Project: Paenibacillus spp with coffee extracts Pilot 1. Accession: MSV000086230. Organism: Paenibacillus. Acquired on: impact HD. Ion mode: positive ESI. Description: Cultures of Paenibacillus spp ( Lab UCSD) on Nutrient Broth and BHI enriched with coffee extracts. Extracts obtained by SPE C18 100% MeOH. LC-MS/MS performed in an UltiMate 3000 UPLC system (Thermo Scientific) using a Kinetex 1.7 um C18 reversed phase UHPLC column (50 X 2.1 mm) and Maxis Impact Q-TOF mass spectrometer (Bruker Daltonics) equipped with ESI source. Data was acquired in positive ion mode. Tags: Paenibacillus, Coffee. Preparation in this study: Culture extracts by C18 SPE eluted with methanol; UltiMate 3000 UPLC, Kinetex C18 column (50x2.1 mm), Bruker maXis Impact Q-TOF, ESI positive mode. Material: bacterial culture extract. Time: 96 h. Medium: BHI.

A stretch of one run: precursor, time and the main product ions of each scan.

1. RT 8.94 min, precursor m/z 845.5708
Strong [>25%] at m/z 822.2346,822.5723,822.9061,823.2380,841.5842,841.9182,842.2539,842.5889.
Medium [5-25%] at m/z 685.4391,823.5780,842.9229,843.0493,843.2572.
Weak [<5%] at m/z 805.3008,823.9080,842.8079,843.5573,845.5715.

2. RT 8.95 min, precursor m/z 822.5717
Strong [>25%] at m/z 822.5714.
Weak [<5%] at m/z 409.2563,438.2856,467.3030,496.3249,525.3454,554.3683,783.2825,783.5321,783.7766,803.2249,819.5543,819.8049,820.0554,820.3036,820.5513,820.7997,821.0397.

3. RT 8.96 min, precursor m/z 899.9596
Strong [>25%] at m/z 822.2377,822.5710,822.9062,841.5859,841.9188,842.2515,842.5876,880.2826,880.6132,880.9496,899.9607.
Medium [5-25%] at m/z 823.2387,840.9127,841.2498,842.9180,881.2802,881.6223,896.2894.

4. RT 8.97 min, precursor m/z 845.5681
Strong [>25%] at m/z 822.2369,822.5682,822.9055,841.5829,841.9183,842.2532,842.5876.
Medium [5-25%] at m/z 685.4347,823.2422,823.5692,842.9218,843.2585,845.5648.
Weak [<5%] at m/z 823.9034,841.8405,842.0662,843.0472,843.5836.

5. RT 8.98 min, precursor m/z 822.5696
Strong [>25%] at m/z 822.5695.
Weak [<5%] at m/z 438.2801,447.2875,467.3008,496.3272,525.3431,554.3648,583.3909,783.0289,783.2793,783.5272,803.2222,819.5566,819.8015,820.0554,820.3047,820.5534,820.8020.

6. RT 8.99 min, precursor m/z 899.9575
Strong [>25%] at m/z 841.5794,841.9171,842.2525,842.5862,880.2784,880.6123,880.9439,899.9594.
Medium [5-25%] at m/z 822.2352,822.5716,822.9024,840.9119,841.2438,842.9217,856.3339,881.2815,881.6147,895.9584.

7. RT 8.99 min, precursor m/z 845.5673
Strong [>25%] at m/z 822.2337,822.5692,822.9025,841.5793,841.9167,842.2518,842.5854,842.9201.
Medium [5-25%] at m/z 685.4317,823.2416,823.5726,843.2573,845.5699.
Weak [<5%] at m/z 808.8029,841.8181,842.0597,843.0411,843.5817.

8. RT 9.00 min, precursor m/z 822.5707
Strong [>25%] at m/z 822.5705.
Weak [<5%] at m/z 117.0563,409.2607,438.2816,467.3018,496.3253,525.3466,783.2814,783.5350,803.2263,809.0491,819.5520,819.8021,820.0552,820.3038,820.5510,820.7965,821.0428.

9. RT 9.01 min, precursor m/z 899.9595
Strong [>25%] at m/z 822.5691,841.5806,841.9161,842.2526,842.5853,880.2780,880.6082,880.9432,881.2823,899.9601.
Medium [5-25%] at m/z 822.2363,822.9037,823.2418,840.9102,841.2433,842.9234,881.6092,896.6057.

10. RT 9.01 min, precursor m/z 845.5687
Strong [>25%] at m/z 822.2349,822.5684,822.9047,823.2392,841.5812,841.9174,842.2512,842.5869.
Medium [5-25%] at m/z 685.4335,823.5732,842.9197,843.2579,845.5732.
Weak [<5%] at m/z 686.4379,798.2816,809.0490,823.9086,843.5706.

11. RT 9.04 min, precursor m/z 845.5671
Strong [>25%] at m/z 822.2339,822.5690,822.9042,823.2386,841.5814,841.9171,842.2517,842.5841.
Medium [5-25%] at m/z 685.4351,823.5716,842.9193,843.2519,845.5729.
Weak [<5%] at m/z 808.5476,809.0440,823.9117,842.8082,843.0559.

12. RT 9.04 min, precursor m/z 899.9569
Strong [>25%] at m/z 841.5828,841.9159,842.2504,880.2761,880.6094,880.9493,899.9597.
Medium [5-25%] at m/z 822.2367,822.5676,822.9011,823.2421,841.2462,842.5822,842.9239,881.2796,881.6116,895.9505,896.2959.

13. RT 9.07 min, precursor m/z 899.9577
Strong [>25%] at m/z 822.2363,822.5721,841.5804,841.9185,842.2537,842.5839,880.2791,880.6105,880.9461,899.9597.
Medium [5-25%] at m/z 822.9037,840.9097,841.2475,842.9179,856.5804,881.2831,895.9518,896.6077.

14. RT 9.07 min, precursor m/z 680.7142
Strong [>25%] at m/z 677.4600,680.7121.
Medium [5-25%] at m/z 104.9541,172.9517,186.9701,254.9653,495.2643,519.2568,551.3282,607.3972,608.3866,663.4559,665.9526,666.1994,666.4522,677.2165,677.7140,677.9617.

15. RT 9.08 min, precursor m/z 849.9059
Strong [>25%] at m/z 685.4402,822.2350,822.5729,822.9017,823.2388,823.5712.
Medium [5-25%] at m/z 686.4432,808.5409,808.8022,809.0413,809.2988,823.9078,830.8073,831.0646,831.3068,831.7992,846.0715,846.5670.

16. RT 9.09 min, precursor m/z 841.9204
Strong [>25%] at m/z 822.2379,822.5722,822.9051,841.9194.
Medium [5-25%] at m/z 823.2379,823.5711.
Weak [<5%] at m/z 783.5210,797.5444,797.7904,798.0404,798.2928,798.7848,801.2986,809.0508,838.2531,838.5724,838.8099,839.5738.

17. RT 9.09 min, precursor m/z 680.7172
Strong [>25%] at m/z 677.2108,677.4671,680.7194.
Medium [5-25%] at m/z 172.9499,186.9707,254.9699,519.2589,551.3258,607.3945,663.4553,665.9519,666.2086,666.4557,666.7094,676.9661,677.7166,677.9680,678.2159.

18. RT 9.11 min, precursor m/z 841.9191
Strong [>25%] at m/z 822.2369,822.5725,822.9069,841.9175.
Medium [5-25%] at m/z 798.2903,823.2406,823.5711.
Weak [<5%] at m/z 438.2831,797.7954,798.0412,798.5486,809.0524,809.2953,819.8068,820.0500,823.9073,838.0688,838.5762.

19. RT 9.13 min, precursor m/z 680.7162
Strong [>25%] at m/z 677.2100,677.4611,680.7157.
Medium [5-25%] at m/z 186.9719,268.9813,495.2622,519.2594,520.2651,551.3256,607.3959,665.9680,666.2061,666.4565,666.7065,666.9544,677.7131,677.9695,678.4514.

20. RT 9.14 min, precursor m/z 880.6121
Strong [>25%] at m/z 822.2365,822.5701,822.9043,880.6133.
Medium [5-25%] at m/z 823.2410,823.5744,834.5698.
Weak [<5%] at m/z 525.3487,823.9107,834.3124,834.8123,856.5916,856.9310,860.9291,861.2658,861.6031,861.9361,878.3439.

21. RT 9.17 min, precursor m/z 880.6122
Strong [>25%] at m/z 822.2358,822.5705,822.9067,880.6143.
Medium [5-25%] at m/z 823.2396,823.5712,856.5930,861.2668.
Weak [<5%] at m/z 467.8036,823.9097,834.3091,834.5651,834.8163,856.9207,860.9331,861.6037,863.5869,878.3502.

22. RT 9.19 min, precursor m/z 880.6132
Strong [>25%] at m/z 822.2379,822.5705,822.9060,880.6137.
Medium [5-25%] at m/z 823.2394,823.5722.
Weak [<5%] at m/z 823.9131,834.5632,834.8190,841.9230,845.5674,845.8184,856.5941,856.9249,860.9316,861.2704,861.6051,878.3458.

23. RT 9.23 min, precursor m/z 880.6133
Strong [>25%] at m/z 822.2352,822.5704,822.9034,880.6138.
Medium [5-25%] at m/z 823.2385,823.5723,823.9041.
Weak [<5%] at m/z 834.5638,834.8182,841.5884,841.9182,845.3157,856.5877,856.9241,860.9272,861.2745,861.5960,878.1000.

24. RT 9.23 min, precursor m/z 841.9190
Strong [>25%] at m/z 822.2347,822.5698,841.9174.
Medium [5-25%] at m/z 822.9038,823.2426.
Weak [<5%] at m/z 184.8610,228.9680,380.2373,409.2612,467.3056,758.0095,783.0211,783.5425,797.5331,798.2921,808.5559,808.7897,823.5607.

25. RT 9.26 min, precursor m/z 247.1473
Strong [>25%] at m/z 124.0530,148.0557.
Medium [5-25%] at m/z 107.0231,125.0550,165.0844.
Weak [<5%] at m/z 80.9047,82.9031,83.0175,104.9549,107.9328,120.0453,149.0574,184.8607,189.0862.

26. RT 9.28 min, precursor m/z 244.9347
Strong [>25%] at m/z 124.0529.
Medium [5-25%] at m/z 80.9064,104.9547,107.0246,148.0566,165.0843,184.8628.
Weak [<5%] at m/z 82.9029,83.0188,125.0594.

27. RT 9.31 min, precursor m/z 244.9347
Strong [>25%] at m/z 124.0532,148.0565.
Medium [5-25%] at m/z 80.9060,107.0244,165.0857.
Weak [<5%] at m/z 82.9027,83.0199,104.9553,125.0552,149.0578,166.0880,184.8638,189.0878.

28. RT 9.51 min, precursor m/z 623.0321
Strong [>25%] at m/z 477.9846,540.0031,558.0154,623.0319.
Medium [5-25%] at m/z 125.9578,228.9627,289.9306,311.9338,331.9427,351.9490,373.9565,393.9629,413.9693,415.9648,455.9814,457.9797,475.9878,541.0082.

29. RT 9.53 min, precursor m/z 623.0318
Strong [>25%] at m/z 393.9606,477.9832,540.0027,558.0142,623.0315.
Medium [5-25%] at m/z 269.9184,287.9326,289.9272,329.9461,331.9401,351.9484,395.9566,413.9687,415.9648,455.9810,457.9764,475.9891,541.0059.

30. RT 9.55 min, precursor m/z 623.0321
Strong [>25%] at m/z 477.9838,540.0032,558.0147,623.0319.
Medium [5-25%] at m/z 269.9199,289.9269,290.9117,331.9407,351.9489,393.9622,413.9668,415.9628,455.9812,457.9766,475.9875,541.0050.
Weak [<5%] at m/z 333.9360,559.0162.

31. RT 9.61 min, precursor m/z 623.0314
Strong [>25%] at m/z 477.9854,540.0033,558.0140,623.0310.
Medium [5-25%] at m/z 269.9192,289.9279,331.9421,351.9496,353.9438,393.9616,395.9559,413.9682,415.9648,455.9811,457.9771,475.9890,541.0051.
Weak [<5%] at m/z 274.9155.

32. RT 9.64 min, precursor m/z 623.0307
Strong [>25%] at m/z 393.9625,477.9851,540.0032,558.0146,623.0313.
Medium [5-25%] at m/z 269.9203,287.9305,289.9274,331.9406,351.9484,353.9453,373.9532,413.9702,415.9650,455.9811,457.9777,475.9890,541.0057.

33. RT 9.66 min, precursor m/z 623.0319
Strong [>25%] at m/z 477.9846,540.0035,558.0141,623.0314.
Medium [5-25%] at m/z 269.9201,289.9284,331.9420,351.9489,353.9431,393.9619,413.9695,415.9624,455.9807,457.9769,475.9884,541.0062.
Weak [<5%] at m/z 290.9108,311.9331.

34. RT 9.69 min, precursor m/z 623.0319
Strong [>25%] at m/z 475.9892,477.9843,540.0037,558.0142,623.0318.
Medium [5-25%] at m/z 289.9275,331.9407,351.9478,393.9619,413.9684,415.9649,455.9817,457.9785,541.0067.
Weak [<5%] at m/z 291.9241,311.9344,329.9449,395.9584.

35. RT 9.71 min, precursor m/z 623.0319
Strong [>25%] at m/z 393.9613,477.9845,540.0032,558.0152,623.0317.
Medium [5-25%] at m/z 269.9189,287.9318,289.9278,290.9114,331.9416,351.9478,373.9529,413.9680,415.9650,455.9813,457.9762,475.9885,541.0058.

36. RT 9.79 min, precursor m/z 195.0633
Strong [>25%] at m/z 72.8933,132.9258,138.0341,142.9226,150.9387.
Medium [5-25%] at m/z 70.9137,90.9083,110.0352,111.9488,114.9125,123.0085,130.9304,148.9429,155.9444,168.9522,173.9575,195.0635.
Weak [<5%] at m/z 88.9279.

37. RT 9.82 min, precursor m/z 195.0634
Strong [>25%] at m/z 72.8936,132.9259,138.0348,142.9224,150.9389.
Medium [5-25%] at m/z 70.9136,90.9078,110.0353,111.9483,114.9117,123.0079,130.9299,148.9431,155.9456,168.9520,173.9566,195.0626.
Weak [<5%] at m/z 83.0186.

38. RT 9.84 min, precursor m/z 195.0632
Strong [>25%] at m/z 72.8936,132.9256,138.0346,142.9232,150.9389.
Medium [5-25%] at m/z 70.9137,90.9074,110.0352,111.9485,114.9118,123.0094,130.9296,148.9425,155.9449,168.9515,173.9580,195.0621.
Weak [<5%] at m/z 83.0188.

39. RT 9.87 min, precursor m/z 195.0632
Strong [>25%] at m/z 70.9137,72.8934,132.9257,138.0346,142.9228,150.9391.
Medium [5-25%] at m/z 90.9082,100.9050,110.0346,111.9487,114.9125,123.0081,130.9301,148.9439,155.9450,168.9516,173.9586,195.0636.

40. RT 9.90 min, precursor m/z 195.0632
Strong [>25%] at m/z 70.9135,72.8936,132.9258,138.0343,150.9389.
Medium [5-25%] at m/z 83.0186,90.9075,110.0349,111.9480,114.9122,123.0081,130.9291,142.9227,148.9433,155.9455,168.9518,173.9568,195.0632.
